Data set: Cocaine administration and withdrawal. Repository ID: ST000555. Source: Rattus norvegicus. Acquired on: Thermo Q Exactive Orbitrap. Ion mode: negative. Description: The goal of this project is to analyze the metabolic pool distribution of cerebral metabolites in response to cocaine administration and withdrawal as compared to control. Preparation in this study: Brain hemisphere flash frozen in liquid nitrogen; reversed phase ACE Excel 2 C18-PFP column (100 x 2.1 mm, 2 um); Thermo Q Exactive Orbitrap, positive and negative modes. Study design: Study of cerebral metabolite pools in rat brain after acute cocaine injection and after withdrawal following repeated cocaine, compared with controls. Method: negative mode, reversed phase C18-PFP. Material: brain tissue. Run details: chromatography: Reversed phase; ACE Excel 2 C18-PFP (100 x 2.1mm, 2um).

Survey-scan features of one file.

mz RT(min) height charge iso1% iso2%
852.2 2.42 2.3e4 1 31 -
346.1 2.42 2.2e4 1 34 -
894.5 2.42 1.2e4 - - -
512.3 2.42 1.0e4 1 35 -
862.1 2.42 8.7e3 1 72 -
413.2 2.42 8.6e3 - - -
463.2 2.42 3.4e4 1 32 -
850.9 2.42 1.9e4 - - -
729.1 2.42 1.8e4 1 49 18
919.4 2.42 8.6e3 - - -
370.3 2.43 1.1e4 - - -
792.7 2.43 9.9e3 - - -
260.1 2.44 2.6e4 1 24 -
322.1 2.44 1.9e4 1 22 -
314.1 2.45 3.4e4 1 33 7
373.2 2.45 1.0e4 - - -
831.4 2.45 7.8e3 1 67 -
327.2 2.45 7.5e3 - - -
223.3 2.45 6.7e3 - - -
192.0 2.45 3.4e4 1 14 -
879.7 2.45 3.1e4 1 52 -
912.5 2.45 9.8e3 1 75 -
165.1 2.45 8.6e3 - - -
726.1 2.45 7.6e3 - - -
580.2 2.45 7.1e3 1 50 -
403.2 2.46 1.4e4 - - -
500.0 2.46 8.2e3 - - -
507.2 2.46 7.4e3 - - -
551.1 2.47 2.7e4 - - -
915.5 2.47 1.1e4 1 38 -
431.3 2.47 9.6e3 1 32 -
545.3 2.47 9.4e3 1 41 29
549.2 2.47 7.0e3 - - -
446.2 2.48 1.2e4 - - -
227.2 2.49 9.5e3 - - -
362.2 2.49 7.1e3 - - -
741.1 2.49 8.2e3 - - -
417.3 2.49 7.5e3 - - -
297.2 2.49 7.3e3 - - -
915.9 2.49 6.6e3 - - -
273.1 2.50 1.2e4 - - -
351.2 2.50 8.0e3 - - -
926.4 2.51 6.7e3 1 76 -
884.6 2.52 3.0e4 1 37 -
562.2 2.52 1.1e4 1 31 -
895.4 2.52 7.8e3 - - -
468.3 2.53 3.0e4 1 23 -
823.1 2.53 2.8e4 1 19 -
834.6 2.53 1.5e4 - - -
450.3 2.53 1.1e4 1 28 -
245.2 2.53 9.5e3 - - -
845.2 2.53 7.3e3 1 39 -
822.6 2.53 4.6e4 1 32 -
202.1 2.53 3.4e4 1 23 -
404.3 2.53 1.6e4 - - -
833.6 2.53 1.3e4 - - -
426.3 2.53 8.7e3 - - -
405.2 2.53 8.6e3 - - -
284.2 2.53 7.7e3 - - -
863.1 2.53 7.5e3 1 79 -
975.3 2.53 6.6e3 - - -
425.3 2.54 1.2e4 - - -
876.8 2.54 9.3e3 1 65 -
954.9 2.54 8.8e3 - - -
661.5 2.55 1.4e4 1 26 -
126.1 2.55 1.4e4 - - -
549.3 2.55 9.5e3 - - -
221.0 2.56 2.4e4 1 17 -
578.2 2.56 6.5e3 - - -
144.1 2.57 1.7e4 - - -
989.7 2.57 1.4e4 - - -
214.1 2.57 1.4e4 - - -
576.2 2.57 2.1e4 - - -
427.3 2.57 1.1e4 - - -
309.1 2.58 5.7e4 1 17 11
215.1 2.59 1.2e4 - - -
332.2 2.60 1.7e4 1 34 -
265.1 2.60 1.4e4 1 16 -
839.9 2.60 1.2e4 1 54 -
478.2 2.60 7.7e3 1 39 -
453.3 2.60 6.8e3 - - -
161.1 2.61 7.1e3 - - -
512.1 2.61 6.7e3 1 49 -
592.4 2.61 6.6e3 - - -
829.1 2.61 2.1e4 1 74 26
436.2 2.61 1.9e4 1 29 -
851.2 2.61 1.5e4 1 70 -
873.2 2.61 6.8e3 1 74 -
858.3 2.62 4.6e4 1 27 -
868.8 2.62 6.6e3 - - -
751.1 2.63 4.9e4 1 30 -
271.2 2.63 1.8e4 1 22 -
500.5 2.63 1.3e4 - - -
477.2 2.63 8.3e3 - - -
762.7 2.63 6.8e3 - - -
879.1 2.63 6.6e3 - - -
194.1 2.64 2.2e4 1 21 -
411.1 2.64 1.3e4 - - -
803.3 2.64 1.0e4 - - -
767.1 2.64 8.6e3 - - -
